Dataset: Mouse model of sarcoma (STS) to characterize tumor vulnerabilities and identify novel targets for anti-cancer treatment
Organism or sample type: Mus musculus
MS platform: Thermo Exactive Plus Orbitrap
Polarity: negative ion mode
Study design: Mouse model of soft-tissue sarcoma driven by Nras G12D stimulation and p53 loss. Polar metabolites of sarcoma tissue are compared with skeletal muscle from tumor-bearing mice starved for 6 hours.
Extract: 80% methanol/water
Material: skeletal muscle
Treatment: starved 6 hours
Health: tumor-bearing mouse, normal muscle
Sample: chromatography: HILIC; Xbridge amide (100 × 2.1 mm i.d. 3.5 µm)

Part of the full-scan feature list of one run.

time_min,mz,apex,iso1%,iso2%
8.42,168.078,2.9e6,7,-
8.42,240.112,2.5e6,-,-
8.42,321.118,1.6e6,14,-
8.42,501.219,1.4e6,21,-
8.42,195.125,9.8e5,8,-
8.44,359.074,4.0e5,11,-
8.44,274.177,3.9e5,16,-
8.46,261.097,7.2e5,9,-
8.46,232.071,5.9e5,-,-
8.46,503.162,3.8e5,17,-
8.55,203.104,8.7e5,9,-
8.55,274.141,8.6e5,12,-
8.69,665.217,4.9e5,27,7
8.76,124.007,4.3e5,-,-
8.79,174.993,4.8e5,5,-
8.88,236.861,7.6e5,-,-
8.90,350.870,8.1e5,-,-
8.90,252.893,6.4e5,-,-
8.90,192.958,4.6e5,-,-
8.92,212.957,8.0e5,-,-
8.92,194.947,5.4e5,-,-
8.94,330.880,6.1e5,-,-
8.96,408.912,7.0e6,9,30
8.96,310.935,5.0e6,-,-
8.96,588.835,2.9e6,14,43
8.96,142.975,1.9e6,-,-
8.96,550.877,8.7e5,12,36
8.96,452.902,6.1e5,-,-
8.96,428.857,5.5e5,-,-
8.96,840.761,3.9e5,18,63
8.96,742.781,3.8e5,-,-
8.98,686.815,3.6e6,22,54
8.98,434.949,9.1e5,12,23
8.98,338.930,9.0e5,10,22
8.98,534.883,4.3e5,16,47
8.98,690.815,3.8e5,16,15
9.00,156.991,1.5e8,5,8
9.00,352.945,4.0e7,10,21
9.00,450.922,3.0e7,11,28
9.00,254.968,1.7e7,7,15
9.00,548.899,1.5e7,13,37
9.00,646.878,9.4e6,15,42
9.00,506.888,4.6e6,11,40
9.00,744.856,4.2e6,16,51
9.00,784.793,2.7e6,27,56
9.00,842.836,2.1e6,19,58
9.00,882.771,1.8e6,33,67
9.00,604.866,1.4e6,16,75
9.00,980.748,1.3e6,31,86
9.00,312.933,1.1e6,-,-
9.00,454.919,9.6e5,14,-
9.00,940.814,9.3e5,33,69
9.00,436.907,7.9e5,11,29
9.00,552.896,7.3e5,16,-
9.00,650.876,6.7e5,19,12
9.00,356.941,5.9e5,9,-
9.00,748.856,4.9e5,24,-
9.00,632.863,3.8e5,18,40
9.00,846.833,3.5e5,21,-
9.00,630.905,3.5e5,18,37
9.02,532.925,5.0e5,17,32
9.06,648.857,4.2e5,-,-
9.12,490.857,2.0e6,10,33
9.12,158.970,1.5e6,-,-
9.12,114.980,1.4e6,-,-
9.12,644.803,4.5e5,16,-
9.14,392.881,3.0e6,7,28
9.17,294.903,3.3e6,5,21
9.17,448.847,5.3e5,7,42
9.19,350.870,8.2e5,7,27
9.19,252.893,7.0e5,-,-
9.19,192.958,4.6e5,-,-
9.22,236.861,5.8e5,-,-
9.24,154.062,1.5e6,7,-
9.24,376.907,7.8e5,-,-
9.24,392.938,6.7e5,-,-
9.24,334.896,3.8e5,-,-
9.26,278.929,1.5e6,-,-
9.26,336.971,1.0e6,11,13
9.26,360.933,9.5e5,-,-
9.26,294.961,6.1e5,-,-
9.26,196.983,5.0e5,-,-
9.26,318.922,4.2e5,-,-
9.26,236.919,4.2e5,-,-
9.26,458.910,3.7e5,-,-
9.28,262.955,2.1e6,5,7
9.28,238.994,1.4e6,6,7
9.28,418.975,1.1e6,10,14
9.28,278.987,1.1e6,6,7
9.28,376.964,8.8e5,-,-
9.28,458.967,6.4e5,-,-
9.28,442.936,6.2e5,-,-
9.28,302.948,4.9e5,-,-
9.28,220.945,4.8e5,-,-
9.30,320.997,3.5e6,8,7
9.30,360.990,2.2e6,9,8
9.30,344.959,1.6e6,8,5
9.30,426.962,1.3e6,11,8
9.30,500.977,5.3e5,16,15
9.30,524.938,5.1e5,-,-
9.30,384.951,4.5e5,-,-
9.30,582.981,4.3e5,-,-
9.30,466.954,4.0e5,-,-
9.30,606.942,3.7e5,19,16
9.32,403.001,3.7e6,11,6
9.32,485.003,2.5e6,14,8
9.32,442.993,1.3e6,12,11
9.32,508.964,1.1e6,13,9
9.32,590.969,1.0e6,13,10
9.32,524.996,6.2e5,14,22
9.32,630.963,4.4e5,17,33
9.32,548.957,4.1e5,12,25
9.34,141.017,1.4e8,5,1
9.34,305.023,2.7e7,9,2
9.34,387.027,1.9e7,11,3
9.34,223.020,1.8e7,7,1
9.34,469.030,8.2e6,13,3
9.34,345.016,8.0e6,10,7
9.34,263.013,4.2e6,7,3
9.34,410.988,4.0e6,10,2
9.34,181.009,3.9e6,-,-
9.34,551.032,3.7e6,16,4
9.34,427.019,3.6e6,10,6
9.34,492.991,2.4e6,15,-
9.34,574.995,2.0e6,14,3
9.34,633.038,1.8e6,16,6
9.34,567.007,1.5e6,19,9
9.34,715.042,1.0e6,18,-
9.34,291.008,1.0e6,8,-
9.34,649.012,9.8e5,16,10
9.34,373.011,9.5e5,10,-
9.34,672.973,6.4e5,20,10
9.34,455.014,5.2e5,14,-
9.34,754.980,4.8e5,22,-
9.34,209.004,4.7e5,-,-
9.34,731.016,4.6e5,20,11
9.34,364.961,4.3e5,-,-
9.34,821.007,4.1e5,21,-
9.34,680.962,4.0e5,18,-
9.34,591.026,3.8e5,18,39
9.36,127.001,2.3e6,-,-
9.36,509.022,1.5e6,15,17
9.36,656.999,1.2e6,15,5
9.36,532.983,7.9e5,15,11
9.36,739.003,7.4e5,17,6
9.36,614.989,6.7e5,23,9
9.36,282.958,6.3e5,-,-
9.36,696.993,4.1e5,33,12
9.37,450.980,7.9e5,13,-
9.39,328.985,3.6e6,-,-
9.43,246.981,4.6e6,5,2
9.43,368.977,1.1e6,8,-
9.45,286.974,1.1e6,6,10
9.47,204.971,1.3e6,4,5
9.47,178.973,4.6e5,-,-
9.47,270.943,4.3e5,-,-
9.51,154.062,1.4e6,7,-
9.51,176.984,7.0e5,-,-
9.54,220.945,3.6e5,3,6
9.65,110.072,4.9e5,6,-
9.79,134.047,5.9e5,6,-
10.50,159.015,3.7e5,12,11
10.59,227.101,4.2e5,9,-
10.61,145.098,2.0e7,7,-
10.70,173.104,7.5e6,7,-
10.70,131.083,3.1e6,0,1
